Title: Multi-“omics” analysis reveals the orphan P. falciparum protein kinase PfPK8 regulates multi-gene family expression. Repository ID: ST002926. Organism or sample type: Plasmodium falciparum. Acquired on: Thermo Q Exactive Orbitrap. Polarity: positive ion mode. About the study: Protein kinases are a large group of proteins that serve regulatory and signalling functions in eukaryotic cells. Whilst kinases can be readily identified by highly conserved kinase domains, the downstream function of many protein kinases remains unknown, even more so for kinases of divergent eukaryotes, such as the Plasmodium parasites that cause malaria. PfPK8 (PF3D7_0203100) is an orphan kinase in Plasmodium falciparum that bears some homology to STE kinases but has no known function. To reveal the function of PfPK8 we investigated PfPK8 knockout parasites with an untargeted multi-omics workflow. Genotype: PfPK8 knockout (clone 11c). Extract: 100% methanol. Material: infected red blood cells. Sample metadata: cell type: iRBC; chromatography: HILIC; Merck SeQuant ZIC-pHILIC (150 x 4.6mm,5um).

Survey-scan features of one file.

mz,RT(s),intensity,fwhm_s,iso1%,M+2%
508.376,466,1.6e6,6,17,-
453.343,467,4.0e8,5,26,4
679.511,467,3.3e8,4,43,9
470.370,467,8.4e7,4,26,5
696.538,467,4.7e7,4,43,11
227.175,467,4.5e7,5,13,-
298.347,467,6.7e6,5,20,-
469.339,467,5.2e6,5,-,-
496.340,467,3.7e6,6,25,-
485.333,467,3.6e6,5,-,-
372.249,467,3.4e6,5,27,-
701.493,467,3.2e6,4,-,-
905.679,467,3.0e6,4,53,-
355.063,467,2.7e6,6,16,-
598.416,467,2.6e6,5,-,-
466.328,467,2.5e6,6,-,-
480.345,467,2.4e6,6,18,-
597.434,467,2.1e6,4,-,-
482.324,467,2.0e6,5,-,-
130.086,467,2.0e6,5,-,-
412.304,467,2.0e6,5,-,-
270.315,467,1.8e6,6,-,-
711.503,467,1.7e6,4,-,-
482.360,467,1.7e6,6,-,-
526.315,467,1.6e6,5,-,-
530.282,468,2.1e7,7,29,5
476.250,468,1.1e7,6,29,6
242.284,468,8.1e6,5,15,-
371.265,468,7.7e6,5,18,-
247.166,468,4.8e6,5,-,-
636.336,468,3.2e6,5,39,-
231.170,468,2.8e6,5,-,-
326.378,468,1.9e6,6,-,-
229.155,468,1.8e6,7,-,-
356.255,468,1.6e6,6,38,-
151.097,468,1.6e6,5,-,-
272.197,468,1.6e6,4,-,-
340.259,469,1.8e8,6,43,-
332.331,469,3.0e7,7,27,4
453.845,469,1.5e7,6,8,-
123.055,469,1.1e7,5,6,-
298.097,469,9.3e6,5,11,-
302.305,469,3.4e6,6,20,-
348.257,469,2.6e6,5,37,-
412.796,469,2.4e6,5,71,-
299.221,469,2.2e6,4,-,-
304.300,469,8.5e6,26,21,-
276.728,469,3.5e6,6,46,-
331.254,469,1.8e6,6,46,-
786.599,470,1.7e6,31,-,-
124.039,470,1.6e6,14,-,-
134.027,485,2.6e6,35,-,-
170.081,492,1.1e7,12,9,1
417.198,494,4.4e6,68,-,-
302.150,507,3.0e6,40,-,-
215.139,520,2.2e6,41,-,-
277.062,523,1.7e6,36,10,11
261.088,526,2.8e6,46,13,-
343.161,536,1.6e6,26,18,-
239.131,539,6.2e6,8,-,-
499.187,539,2.7e6,51,-,-
239.138,543,3.4e6,13,-,-
239.126,546,3.2e6,15,-,-
222.116,551,1.9e7,12,10,5
239.131,551,7.9e6,9,7,-
615.403,551,6.1e6,14,38,14
239.073,551,3.6e6,10,-,-
460.214,552,1.2e7,13,22,9
698.313,552,2.2e6,13,33,25
239.085,554,4.6e6,7,-,-
239.138,558,4.2e6,19,-,-
239.079,565,1.0e7,16,-,-
239.126,565,7.0e6,16,-,-
477.261,565,1.9e6,13,-,-
239.152,567,1.8e6,6,-,-
477.131,569,2.8e6,18,-,-
239.201,571,1.7e6,20,-,-
239.131,573,1.2e7,12,9,-
239.085,573,8.2e6,9,-,-
477.277,573,3.0e6,13,-,-
477.148,573,2.4e6,8,-,-
239.073,580,6.4e6,8,10,-
343.198,581,2.6e6,23,21,-
239.126,584,8.1e6,14,-,-
477.262,584,2.0e6,9,-,-
581.297,585,1.6e6,17,25,-
373.233,589,4.2e6,58,-,-
239.065,589,3.3e6,16,-,-
239.145,590,2.6e6,8,-,-
477.147,590,2.1e6,9,-,-
239.079,591,1.5e7,11,7,-
239.138,591,6.8e6,4,-,-
477.132,591,4.0e6,11,-,-
975.384,591,1.7e6,83,53,35
270.315,592,2.0e6,60,-,-
239.131,595,1.3e7,5,9,-
239.079,598,1.3e7,5,-,-
239.139,598,4.6e6,5,-,-
477.131,598,3.4e6,5,-,-
239.011,598,1.6e6,7,-,-
239.085,602,1.1e7,7,-,-
655.296,602,5.5e6,22,37,12
130.050,602,3.1e6,27,-,-
239.072,603,3.6e6,4,-,-
239.203,604,1.6e6,29,-,-
200.098,605,1.8e6,5,-,-
417.198,606,1.4e7,23,19,-
137.046,609,9.5e7,12,6,-
239.132,609,1.2e7,4,-,-
239.085,609,1.2e7,5,-,-
239.072,609,5.8e6,4,-,-
477.277,609,3.2e6,13,-,-
273.084,609,1.6e6,9,-,-
375.144,610,8.2e6,13,18,8
302.124,610,1.9e6,10,-,-
239.080,613,1.9e7,4,-,-
239.139,613,6.3e6,4,-,-
477.132,613,4.5e6,8,19,-
137.035,613,1.7e6,4,-,-
477.298,613,1.6e6,5,-,-
166.086,614,2.0e7,15,10,-
404.185,614,2.0e7,15,22,6
239.145,614,4.6e6,15,-,-
120.081,614,3.1e6,14,-,-
477.262,614,2.8e6,7,-,-
239.073,617,1.1e7,12,-,-
239.131,620,2.0e7,8,8,-
239.085,620,1.6e7,6,-,-
477.147,624,4.4e6,23,-,-
450.194,624,2.5e6,83,-,-
477.278,625,5.6e6,9,-,-
242.105,627,5.1e6,25,8,-
718.304,627,3.5e6,21,34,-
239.126,628,1.2e7,11,-,-
477.205,628,5.8e8,23,21,11
715.303,628,6.6e7,21,31,-
953.402,628,1.6e7,21,52,-
953.904,628,3.2e6,24,-,-
119.300,628,1.7e6,23,-,-
425.207,629,1.7e6,30,-,-
835.353,630,2.7e6,18,60,-
1073.452,630,2.3e6,21,37,-
481.202,630,2.3e6,24,-,-
1191.501,630,2.2e6,23,101,-
239.079,631,2.0e7,15,7,4
477.133,631,7.9e6,14,-,-
954.903,631,2.1e6,9,187,-
477.298,632,4.5e6,10,-,-
1072.451,632,3.2e6,12,87,-
477.091,632,2.2e6,11,-,-
239.105,633,1.3e9,67,9,4
480.204,633,1.3e7,22,-,-
834.353,633,4.2e6,14,87,-
99.092,633,2.5e6,25,-,-
956.402,633,1.7e6,11,-,-
717.302,634,1.3e7,21,-,-
239.051,635,2.0e6,8,-,-
239.145,638,5.3e6,5,-,-
239.059,638,2.5e6,7,-,-
477.316,638,1.5e6,4,-,-
239.066,641,2.4e6,6,-,-
239.126,643,5.1e6,4,-,-
477.261,643,1.8e6,5,-,-
975.384,644,1.6e6,9,51,31
238.115,645,4.3e6,12,25,-
737.285,645,3.0e6,12,33,21
475.222,645,2.3e6,14,29,-
342.169,645,1.6e6,13,-,-
370.200,646,4.5e7,8,17,4
499.187,646,2.5e6,13,28,12
507.187,647,2.2e6,10,24,-
261.088,649,3.1e6,17,8,-
400.183,651,3.3e6,10,16,-
263.197,651,1.6e6,6,13,-
132.102,652,9.4e7,12,7,-
269.088,652,1.3e7,12,12,2
137.046,652,1.1e7,12,7,-
86.096,652,3.8e6,11,-,-
261.144,652,1.7e6,18,13,-
212.095,658,1.9e7,236,-,-
384.188,658,1.0e7,16,19,-
440.250,658,5.9e6,18,23,-
318.166,658,3.2e6,16,-,-
204.123,660,1.6e6,13,11,-
162.076,664,2.8e6,11,6,-
298.151,673,2.0e6,15,13,-
118.086,674,4.6e6,16,8,-
263.196,675,2.0e6,10,12,-
132.102,678,7.8e7,14,6,-
86.096,678,3.9e6,14,-,-
187.108,687,6.0e7,16,8,1
217.118,687,3.5e7,19,10,1
230.248,687,3.4e6,59,16,-
150.058,693,2.9e7,14,5,5
133.032,693,3.7e6,13,6,5
205.097,695,1.6e7,16,12,-
188.071,697,5.7e6,15,12,-
244.093,711,7.9e6,13,9,1
112.050,711,2.1e6,12,-,-
487.178,711,1.7e6,9,25,5
227.114,718,3.4e6,14,10,-
213.098,718,8.0e6,21,8,1
253.129,727,2.9e6,14,12,-
152.057,734,2.2e7,14,6,-
130.086,741,5.6e7,12,7,-
247.058,746,2.2e6,15,7,-
173.092,746,1.6e6,13,8,-
255.101,749,3.1e6,15,11,5
118.086,750,6.7e7,12,6,-
284.099,752,6.9e6,13,13,1
332.075,756,2.2e6,14,12,-
116.062,761,2.9e6,10,2,-
116.082,761,1.6e6,8,8,-
711.070,762,3.1e6,19,-,-
116.071,763,1.2e8,13,6,-
713.067,764,3.6e6,23,15,89
717.061,764,1.7e6,22,9,47
116.077,765,1.9e6,14,6,-
116.074,765,1.7e6,12,-,-
327.130,771,1.8e7,14,15,2
182.081,773,5.3e7,12,11,1
165.055,773,5.7e6,12,10,-
378.151,773,4.1e6,9,15,3
136.076,773,3.5e6,12,9,-
363.155,776,2.9e6,9,23,5
204.063,776,2.3e6,12,-,-
256.081,782,1.6e6,11,10,-
230.114,789,2.2e7,15,10,2
166.054,800,1.9e6,13,6,5
233.113,802,2.2e6,15,9,-
213.098,808,4.8e6,15,8,-
330.073,808,2.0e6,42,-,-
247.092,812,2.9e6,12,13,-
348.070,814,4.7e7,13,12,2
695.133,814,2.3e6,12,26,7
385.129,815,2.7e7,14,17,5
370.052,815,1.7e6,16,-,-
277.103,819,6.2e6,12,11,2
214.091,825,1.9e6,18,7,-
246.181,828,7.5e6,14,12,2
233.077,828,2.3e6,12,-,-
251.070,835,6.9e6,12,9,4
170.058,835,3.3e6,11,7,-
263.087,836,1.0e7,10,11,2
524.057,839,2.3e6,11,19,-
428.035,839,2.0e6,11,13,-
332.562,840,1.2e8,10,28,-
542.068,840,1.0e7,11,18,4
244.202,840,1.6e6,102,-,-
664.116,841,8.0e7,14,26,6
123.055,841,4.4e6,11,9,-
136.062,841,1.6e6,9,-,-
308.043,841,3.3e6,12,-,-
308.128,842,6.0e6,8,-,-
971.200,842,5.2e6,12,40,19
490.250,843,2.7e6,15,28,-
179.048,846,1.9e6,15,-,-
308.091,847,3.5e8,15,11,4
615.175,848,1.2e7,13,34,18
360.224,851,2.3e6,14,18,-
461.272,852,4.3e6,13,25,5
198.097,853,3.7e7,10,6,2
344.066,853,1.5e7,10,-,-
112.050,853,7.7e6,7,6,-
237.064,853,6.7e6,7,15,-
362.076,853,6.4e6,10,12,-
180.087,853,5.9e6,12,7,-
384.115,853,4.6e6,11,15,-
473.120,855,2.2e7,13,18,3
203.053,857,1.6e6,10,-,-
132.065,859,6.7e7,13,6,1
330.073,860,2.2e6,21,17,-
120.065,862,2.2e7,14,4,-
316.150,862,2.1e6,13,19,-
258.110,863,6.0e7,13,9,2
148.060,867,2.6e8,13,6,1
130.050,867,2.5e7,13,6,-
102.055,867,5.4e6,14,5,-
295.113,867,3.2e6,11,11,-
170.042,867,2.4e6,16,8,-
306.130,868,2.2e6,12,14,-
425.044,870,2.2e6,13,18,-
148.073,872,3.7e6,6,-,-
276.728,872,2.0e6,245,5,-
249.108,873,1.2e7,12,9,2
302.135,874,2.8e6,19,15,-
375.224,874,2.6e6,13,20,-
132.077,875,2.0e7,11,4,-
90.055,877,6.0e6,9,5,-
231.098,877,2.6e6,16,9,-
203.052,877,1.8e6,9,-,-
156.077,880,5.6e7,11,7,-
230.096,880,1.8e6,10,-,-
134.045,881,2.5e7,10,5,1
215.618,881,2.5e6,11,20,-
306.058,881,1.8e6,7,-,-
262.051,884,1.6e6,14,-,-
184.095,885,7.5e6,4,-,-
173.021,885,1.6e6,10,-,-
184.091,888,2.0e7,7,5,-
184.060,888,1.6e7,11,-,-
508.109,888,2.0e6,14,-,-
608.088,888,2.0e6,12,14,-
184.100,889,5.9e6,10,-,-
184.042,889,4.6e6,9,-,-
367.090,890,2.6e6,9,-,-
184.073,891,1.7e9,14,5,1
428.179,891,1.9e7,12,16,4
325.043,891,4.0e6,12,8,-
124.999,891,3.7e6,14,-,-
300.084,891,2.7e6,7,-,-
98.984,891,2.0e6,10,-,-
367.139,892,1.7e8,13,12,-
245.113,892,1.3e7,16,11,-
550.205,892,7.9e6,9,19,-
184.046,893,5.9e6,16,-,-
184.105,893,4.4e6,14,-,-
147.062,894,2.4e6,8,-,-
184.110,894,1.6e6,14,-,-
147.089,897,6.5e6,12,-,-
453.845,897,1.9e6,54,-,-
130.059,897,1.7e6,5,-,-
263.053,898,2.4e6,11,-,-
148.073,898,2.1e6,12,-,-
149.081,898,2.1e6,10,-,-
330.142,898,1.6e6,10,-,-
131.053,899,4.4e6,12,12,-
397.150,900,5.0e6,8,12,-
147.076,902,3.0e8,11,5,-
130.050,902,8.3e7,11,-,-
276.728,902,2.3e6,62,-,-
214.084,903,3.5e7,13,7,1
336.048,906,3.8e6,11,14,-
404.214,907,2.7e6,13,19,-
431.073,907,5.3e6,11,13,2
335.064,907,2.0e6,10,10,-
191.066,908,1.8e6,12,-,-
231.097,909,1.2e8,11,10,-
133.061,909,2.9e7,12,5,-
414.163,909,6.9e6,13,18,4
349.054,909,2.5e6,12,12,-
361.183,909,1.9e6,11,16,-
489.115,910,1.4e7,12,16,4
245.061,911,8.9e6,11,16,-
231.073,911,1.9e6,12,-,-
378.071,911,1.7e6,10,12,-
276.156,912,3.8e6,11,13,-
485.199,913,1.2e7,12,24,5
244.166,916,1.8e7,17,12,1
288.155,916,3.1e6,20,13,-
87.044,919,1.7e6,3,-,-
122.586,919,1.6e6,16,-,-
104.071,922,3.4e7,12,5,-
87.044,922,2.0e6,7,4,-
248.088,930,1.6e6,12,11,-
122.081,933,8.5e6,18,4,-
216.063,934,1.8e6,12,6,-
324.059,936,2.0e6,12,10,3
319.072,937,4.9e6,12,11,5
196.961,937,2.8e6,8,-,-
98.984,937,2.0e6,9,-,-
106.050,938,1.3e7,12,4,1
142.026,945,2.0e7,14,2,1
418.204,947,3.0e6,11,21,4
283.045,948,1.0e7,12,5,2
308.091,949,3.3e6,54,13,-
424.064,950,3.6e6,11,9,-
584.089,962,2.0e6,14,19,-
447.068,968,9.5e6,13,13,3
241.031,969,3.3e6,11,7,9
186.016,969,2.0e6,13,3,-
251.629,972,1.9e6,12,31,-
389.132,975,5.8e6,13,15,3
284.172,977,2.4e6,24,14,-
191.066,977,2.4e6,12,7,-
262.140,979,4.8e6,11,11,2
177.051,980,3.2e6,11,6,-
364.065,985,3.7e6,12,12,3
399.144,989,1.8e7,17,19,5
744.083,990,2.5e6,13,25,-
277.103,990,2.3e6,12,12,-
374.156,995,1.3e7,11,18,2
204.134,1003,2.1e6,15,9,4
276.156,1006,2.0e6,11,12,4
427.095,1007,7.0e6,12,18,9
277.103,1015,1.8e6,12,12,-
203.053,1017,3.8e6,12,6,1
383.116,1017,2.0e6,7,14,-
198.097,1018,7.4e6,12,7,1
261.037,1018,1.9e6,11,7,3
263.087,1021,2.7e6,19,10,-
249.072,1023,3.7e6,12,9,2
219.134,1025,2.1e6,12,10,-
613.159,1029,1.0e7,12,27,13
307.083,1029,2.8e6,14,29,-
711.127,1030,1.7e6,12,25,18
210.061,1061,2.7e6,14,7,-
215.016,1063,1.8e6,13,7,-
424.102,1085,1.7e6,11,20,7
304.161,1093,2.0e6,12,13,-
